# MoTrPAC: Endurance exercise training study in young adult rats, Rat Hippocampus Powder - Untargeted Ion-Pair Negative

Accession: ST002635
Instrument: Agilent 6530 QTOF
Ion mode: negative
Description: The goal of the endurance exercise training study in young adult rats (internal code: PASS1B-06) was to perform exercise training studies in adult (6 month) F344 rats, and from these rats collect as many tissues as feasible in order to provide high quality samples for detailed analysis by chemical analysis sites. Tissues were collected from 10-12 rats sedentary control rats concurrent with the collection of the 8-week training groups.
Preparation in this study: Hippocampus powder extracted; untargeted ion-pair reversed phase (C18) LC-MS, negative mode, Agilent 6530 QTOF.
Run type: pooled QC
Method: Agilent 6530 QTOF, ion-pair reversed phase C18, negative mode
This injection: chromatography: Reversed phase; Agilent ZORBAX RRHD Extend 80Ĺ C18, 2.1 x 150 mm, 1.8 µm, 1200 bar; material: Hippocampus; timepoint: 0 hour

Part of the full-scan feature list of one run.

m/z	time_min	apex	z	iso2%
845.106	1.63	5.9e3	-	-
116.929	1.81	1.4e4	-	-
151.026	2.28	1.2e4	1	-
396.139	2.40	9.3e3	1	-
380.178	2.40	6.1e3	-	-
374.157	2.41	2.6e4	1	5
283.165	2.41	5.7e3	-	-
243.062	2.43	2.4e4	1	-
487.132	2.48	2.2e4	1	6
359.003	2.51	5.4e3	1	43
158.939	3.51	7.8e3	-	-
183.971	3.74	2.1e4	1	5
245.971	3.74	2.0e4	-	-
201.981	3.74	6.1e3	-	-
414.127	3.74	5.5e3	1	-
115.921	3.76	6.4e3	-	-
331.046	3.76	6.2e3	-	-
99.926	3.76	6.1e3	-	-
215.961	3.79	9.4e3	1	9
146.046	3.81	6.1e4	1	3
102.056	3.81	9.3e3	1	-
132.923	3.81	8.7e3	-	-
158.939	4.14	6.9e3	1	10
132.030	4.34	9.6e3	-	-
99.926	4.36	8.1e3	-	-
115.921	4.37	1.5e4	-	-
132.923	4.37	1.0e4	-	-
231.955	4.37	1.0e4	1	7
143.976	4.37	7.6e3	1	-
980.017	4.49	1.8e5	1	4
1037.931	4.49	2.7e4	1	10
1079.940	4.49	1.5e4	1	-
1051.948	4.49	7.9e3	-	-
116.929	4.74	6.7e3	-	-
605.036	4.99	6.3e3	1	-
487.100	5.01	1.6e4	1	6
547.121	5.02	1.9e4	-	-
158.939	5.17	1.1e4	-	-
445.053	5.34	2.3e4	1	4
547.083	5.57	9.6e3	-	-
273.038	5.59	3.2e4	1	3
517.977	5.59	5.4e3	-	-
435.958	5.60	8.9e3	1	-
173.009	5.72	1.2e4	-	-
1087.325	5.72	6.8e3	1	18
175.025	5.74	3.4e4	1	2
440.106	5.75	4.4e4	1	5
533.187	5.75	1.6e4	1	7
326.110	5.75	1.2e4	1	-
266.089	5.75	8.7e3	1	-
134.047	5.77	1.9e4	1	-
586.098	5.77	9.7e3	-	-
380.030	5.77	9.1e3	1	-
511.028	5.77	7.8e3	1	-
587.103	5.77	6.8e3	1	18
493.018	5.79	1.2e4	1	13
617.204	5.90	2.1e4	1	-
500.125	5.90	1.4e4	1	-
308.099	5.92	2.6e4	1	-
554.149	5.92	2.5e4	1	-
245.043	5.92	1.8e4	-	-
191.020	5.92	8.3e3	-	-
406.076	5.94	1.8e4	1	-
582.068	5.94	8.8e3	1	-
639.766	5.95	1.2e4	-	-
560.140	5.95	7.0e3	1	13
722.989	5.95	6.5e3	1	-
194.947	5.97	7.1e4	-	-
96.970	5.97	4.1e4	-	-
292.924	5.97	3.9e4	-	-
176.936	5.97	2.5e4	-	-
390.900	5.97	2.4e4	-	-
78.959	5.97	1.8e4	-	-
488.877	5.97	1.4e4	-	-
586.854	5.97	7.4e3	-	-
412.882	5.99	5.5e3	-	-
624.801	6.00	6.1e3	-	-
526.824	6.02	5.5e3	-	-
134.895	6.05	1.8e4	-	-
744.760	6.05	5.6e3	-	-
136.892	6.07	7.0e3	-	-
955.972	6.25	1.0e4	1	41
639.011	6.27	7.0e3	-	-
519.052	6.29	3.8e4	1	6
801.064	6.29	9.5e3	1	11
259.022	6.30	7.6e3	1	-
1010.026	6.45	7.3e3	1	-
462.978	6.74	6.3e3	-	-
431.037	6.75	1.3e4	1	-
625.032	6.75	7.2e3	1	-
343.020	6.77	6.1e4	1	3
537.016	6.77	3.9e4	1	5
709.029	6.77	1.6e4	1	7
903.025	6.77	1.2e4	1	8
731.011	6.77	9.6e3	1	-
558.998	6.77	7.8e3	-	-
515.034	6.77	7.5e3	-	-
171.007	6.79	2.8e4	1	-
365.002	6.79	1.5e4	-	-
472.062	6.79	5.6e3	1	-
1097.020	6.79	5.5e3	1	17
958.039	6.89	2.0e4	1	26
980.017	6.89	1.1e4	1	30
1062.016	6.89	6.2e3	-	-
306.028	6.90	6.3e5	1	6
613.063	6.90	3.5e5	1	13
635.041	6.90	2.2e5	1	14
272.046	6.90	1.2e4	1	-
668.974	6.90	1.1e4	1	-
942.076	6.90	9.0e3	-	-
964.054	6.92	2.2e4	1	29
733.002	6.92	1.3e4	-	-
976.008	6.92	1.1e4	1	65
997.986	6.92	5.8e3	-	-
473.027	6.94	1.2e4	-	-
165.992	6.94	7.0e3	-	-
1076.031	6.94	6.6e3	-	-
244.960	7.02	6.1e3	-	-
796.076	7.17	1.0e4	1	-
782.060	7.18	5.7e3	-	-
906.137	7.18	5.6e3	1	13
774.094	7.20	4.7e4	1	8
892.120	7.20	1.3e4	1	13
562.035	7.20	7.8e3	-	-
662.102	7.22	4.3e5	1	6
540.054	7.22	2.3e5	1	5
993.657	7.22	7.1e4	2	-
760.077	7.22	4.7e4	1	10
1004.647	7.22	1.4e4	2	-
662.604	7.22	1.2e4	1	-
834.115	7.22	1.1e4	1	12
725.097	7.22	7.4e3	-	-
932.632	7.22	6.1e3	2	-
762.027	7.23	8.7e3	1	-
744.105	7.25	2.5e4	1	9
684.083	7.25	2.1e4	1	7
644.039	7.27	6.3e3	1	-
985.154	7.32	1.3e4	1	18
146.966	7.32	1.1e4	-	-
1007.136	7.32	7.8e3	1	-
645.097	7.38	6.4e3	1	-
582.075	7.38	5.9e3	1	-
378.098	7.72	2.0e4	1	7
400.079	7.72	8.5e3	1	-
704.120	7.72	5.9e3	1	32
482.083	7.72	5.8e3	-	-
638.128	7.75	6.4e3	1	14
583.059	7.90	1.9e4	1	8
493.027	7.92	2.9e4	1	5
323.029	7.92	2.5e4	1	-
408.007	7.92	1.3e4	1	-
515.009	7.92	7.4e3	1	-
839.044	7.92	7.3e3	1	15
647.065	7.93	1.3e5	1	7
669.047	7.93	1.9e4	1	-
971.101	7.93	1.5e4	1	14
993.083	7.93	1.1e4	1	-
345.011	7.93	7.4e3	1	-
1015.066	7.93	6.2e3	1	-
421.000	7.93	5.4e3	1	-
686.039	8.02	2.2e4	1	9
982.922	8.02	8.8e3	-	-
671.028	8.03	2.3e4	1	-
1102.031	8.03	5.7e3	-	-
710.048	8.05	1.3e5	1	6
1073.080	8.05	4.4e4	1	-
695.038	8.05	3.9e4	1	8
347.016	8.05	2.6e4	1	-
1058.070	8.05	1.9e4	1	12
732.028	8.05	1.4e4	1	9
1080.050	8.05	1.4e4	1	14
1117.040	8.05	1.2e4	-	-
696.077	8.05	6.3e3	1	-
446.997	8.05	5.6e3	-	-
725.058	8.07	1.0e5	1	-
362.025	8.07	3.2e4	1	-
1088.090	8.07	2.8e4	1	16
1095.061	8.07	2.6e4	1	16
1110.070	8.07	1.8e4	1	-
622.037	8.07	5.4e3	1	-
447.029	8.12	6.2e3	-	-
982.992	8.20	2.0e5	1	-
980.018	8.20	1.3e5	1	6
1051.948	8.20	8.8e3	1	-
146.966	8.23	8.7e3	-	-
61.989	8.38	7.3e3	-	-
513.036	8.50	5.3e3	-	-
1056.181	8.52	6.0e3	1	-
1073.156	8.52	5.9e3	-	-
1079.139	8.52	5.8e3	-	-
606.085	8.52	5.8e3	1	-
1063.167	8.53	5.5e4	1	-
717.106	8.53	6.3e3	-	-
429.062	8.53	5.3e3	1	-
693.120	8.55	1.9e6	1	6
1040.185	8.55	7.9e5	1	12
445.981	8.55	2.0e4	1	7
708.138	8.55	9.4e3	-	-
1055.201	8.55	7.5e3	-	-
59.959	8.55	7.2e3	-	-
346.056	8.57	3.2e5	1	2
565.167	8.57	3.3e4	1	6
1062.164	8.58	1.4e5	-	-
715.101	8.58	8.3e4	1	-
428.059	8.58	3.0e4	-	-
409.052	8.58	1.4e4	-	-
444.030	8.58	8.4e3	1	-
1062.666	8.58	8.4e3	1	-
431.034	8.60	2.5e4	-	-
1078.138	8.60	1.4e4	-	-
1073.657	8.60	6.1e3	1	-
1084.145	8.62	3.7e4	1	11
709.116	8.62	9.8e3	1	-
737.083	8.62	7.0e3	-	-
510.062	8.62	6.1e3	1	-
731.079	8.62	5.8e3	1	17
1100.119	8.63	6.4e3	1	-
813.074	8.63	5.4e3	1	-
800.078	8.65	8.6e3	1	-
546.065	8.65	5.3e3	1	-
146.966	8.72	8.9e3	-	-
506.157	8.76	7.5e3	1	11
958.039	9.01	2.3e4	1	20
654.993	9.01	1.5e4	1	-
940.032	9.01	8.8e3	-	-
979.845	9.01	8.4e3	-	-
1001.994	9.01	5.4e3	-	-
633.016	9.03	7.6e4	1	12
648.983	9.03	8.5e3	1	23
634.129	9.06	2.0e4	-	-
959.209	9.06	8.5e3	-	-
649.096	9.06	7.3e3	-	-
346.056	9.06	5.7e3	-	-
611.039	9.08	1.0e6	1	15
710.946	9.08	5.6e3	-	-
655.108	9.10	9.8e3	1	17
980.188	9.10	6.7e3	1	-
554.123	9.10	5.5e3	-	-
1097.251	9.15	9.1e3	1	-
485.101	9.16	2.5e4	1	11
146.966	9.18	6.4e3	-	-
822.181	9.23	1.1e4	1	-
536.069	9.23	9.9e3	1	-
844.163	9.23	6.4e3	1	-
1055.198	9.25	5.3e3	1	89
982.991	9.28	1.1e4	-	-
635.122	9.30	9.8e3	1	-
846.158	9.30	9.4e3	1	10
613.141	9.31	1.3e5	1	6
698.118	9.31	1.2e4	1	9
61.989	9.31	5.9e3	-	-
837.087	9.31	5.9e3	1	-
626.052	9.33	1.0e4	1	-
604.070	9.35	9.6e4	1	-
1192.106	9.35	1.1e4	1	-
1179.196	9.35	5.4e3	1	-
1170.124	9.36	1.9e4	1	-
587.030	9.36	1.9e4	1	10
1153.084	9.36	1.2e4	1	13
565.048	9.38	2.3e5	1	5
1131.102	9.38	3.1e4	1	13
1194.111	9.38	1.8e4	1	16
1172.129	9.40	5.3e4	1	15
762.078	9.40	1.6e4	1	9
784.060	9.40	7.5e3	1	-
606.075	9.41	6.3e5	1	5
803.104	9.43	3.5e4	1	9
628.056	9.43	2.0e4	1	7
825.086	9.45	1.6e4	1	8
521.105	9.46	5.3e3	-	-
562.084	9.50	1.2e4	1	7
371.071	9.51	9.0e4	1	3
568.101	9.51	4.6e4	1	7
765.130	9.51	1.4e4	1	7
393.053	9.51	8.7e3	1	-
584.070	9.51	7.9e3	1	-
781.098	9.51	6.9e3	-	-
174.041	9.53	2.8e4	1	-
787.113	9.53	1.4e4	1	10
590.082	9.53	1.4e4	1	7
809.094	9.53	6.6e3	1	14
1006.124	9.53	6.5e3	1	15
785.104	9.55	9.6e3	1	-
686.123	9.55	5.3e3	1	-
588.075	9.56	3.4e4	1	-
643.042	9.65	1.0e4	1	8
1161.099	9.65	8.1e3	1	17
733.387	9.65	5.3e3	1	10
558.065	9.66	1.6e5	1	4
665.068	9.66	1.6e4	1	10
1139.118	9.66	1.5e4	1	11
1117.135	9.66	1.5e4	1	12
580.047	9.66	1.2e4	1	-
788.068	9.66	8.9e3	1	-
525.019	9.66	5.3e3	-	-
1001.089	9.70	1.0e4	1	12
1023.070	9.70	8.6e3	1	15
442.017	9.73	1.4e4	1	-
694.128	9.75	6.6e3	1	-
61.989	9.76	6.4e3	-	-
507.140	9.78	1.1e4	1	-
742.068	9.80	4.9e4	1	7
605.107	9.80	6.6e3	-	-
959.985	9.80	6.1e3	1	22
862.018	9.80	5.6e3	1	17
840.036	9.81	2.4e4	1	15
938.003	9.81	6.5e3	1	14
882.034	9.83	7.1e3	-	-
762.085	9.85	2.2e4	1	-
784.067	9.85	1.7e4	1	12
664.118	9.86	3.6e5	1	6
686.099	9.86	1.3e4	1	-
1124.064	9.86	8.3e3	1	-
96.961	9.86	7.1e3	-	-
194.928	9.86	6.9e3	-	-
798.935	9.86	5.5e3	-	-
1004.113	9.88	4.4e4	1	11
1026.096	9.88	1.2e4	1	12
1062.945	9.88	5.5e3	1	-
678.985	9.90	6.3e4	1	6
338.989	9.90	4.5e4	1	-
1040.963	9.90	1.9e4	1	13
700.967	9.90	1.8e4	1	7
1018.980	9.90	6.4e3	1	-
1127.995	9.91	2.7e4	1	10
1106.013	9.91	2.2e4	1	10
1091.146	9.91	1.9e4	1	17
766.018	9.93	1.8e5	1	6
572.080	9.93	3.6e4	1	5
1193.047	9.93	2.8e4	1	13
788.000	9.93	2.5e4	1	7
1149.979	9.93	5.9e3	1	14
426.022	9.95	1.7e5	1	3
853.051	9.95	1.1e5	1	7
796.028	9.95	1.2e4	1	5
875.033	9.96	2.2e4	1	9
448.004	9.96	9.8e3	1	-
511.000	9.96	8.4e3	1	-
660.974	9.96	6.8e3	-	-
748.007	9.98	1.5e4	1	-
780.034	9.98	7.9e3	1	-
897.015	9.98	5.4e3	1	-
640.031	10.00	5.6e3	1	-
191.020	10.03	8.2e3	-	-
611.145	10.08	5.4e3	1	-
1062.554	10.13	5.5e3	1	23
61.989	10.23	5.9e3	-	-
1106.581	10.26	7.7e3	1	19
146.966	10.30	7.5e3	-	-
422.088	10.30	6.9e3	1	14
1150.607	10.34	9.6e3	1	21
673.120	10.39	1.3e4	1	12
615.140	10.39	7.0e3	1	11
650.146	10.39	6.1e3	-	-
629.157	10.41	2.9e5	1	7
607.175	10.41	2.8e5	1	6
303.084	10.41	2.3e5	1	2
955.229	10.41	9.0e4	1	13
651.139	10.41	5.9e4	1	11
977.211	10.41	4.5e4	1	15
285.073	10.41	4.1e4	1	3
325.065	10.41	1.9e4	1	-
999.192	10.41	1.4e4	1	15
645.124	10.41	1.0e4	1	-
971.197	10.41	1.0e4	1	15
993.179	10.41	6.0e3	1	17
1021.174	10.43	6.2e3	1	18
388.061	10.43	5.7e3	1	-
788.139	10.49	9.6e3	1	-
687.108	10.49	8.1e3	1	10
462.067	10.51	2.5e4	1	5
925.141	10.51	6.0e3	1	-
484.048	10.53	1.4e4	1	-
852.172	10.54	5.7e3	1	-
691.276	10.56	9.2e4	1	12
408.130	10.56	3.2e4	1	-
345.135	10.56	1.7e4	1	-
713.257	10.56	1.5e4	1	14
430.112	10.56	8.9e3	1	-
445.060	10.56	8.1e3	1	-
795.261	10.56	6.8e3	1	12
427.137	10.58	7.6e3	1	-
61.989	10.58	6.0e3	-	-
579.027	10.64	2.5e4	1	5
601.008	10.64	7.0e3	1	9
622.990	10.64	5.6e3	1	-
686.141	10.68	1.2e4	1	15
146.966	10.69	1.2e4	-	-
784.149	10.73	3.5e4	1	11
806.131	10.73	1.1e4	1	8
991.209	10.73	1.0e4	1	22
663.114	10.81	1.7e4	1	-
320.062	10.81	1.1e4	1	-
685.096	10.81	7.0e3	1	10
849.040	10.83	6.6e3	1	13
505.989	10.84	1.4e4	1	4
130.944	11.24	7.6e3	1	-
326.193	11.26	2.7e4	1	-
1124.084	11.26	8.6e3	1	22
1071.174	11.29	5.6e4	1	21
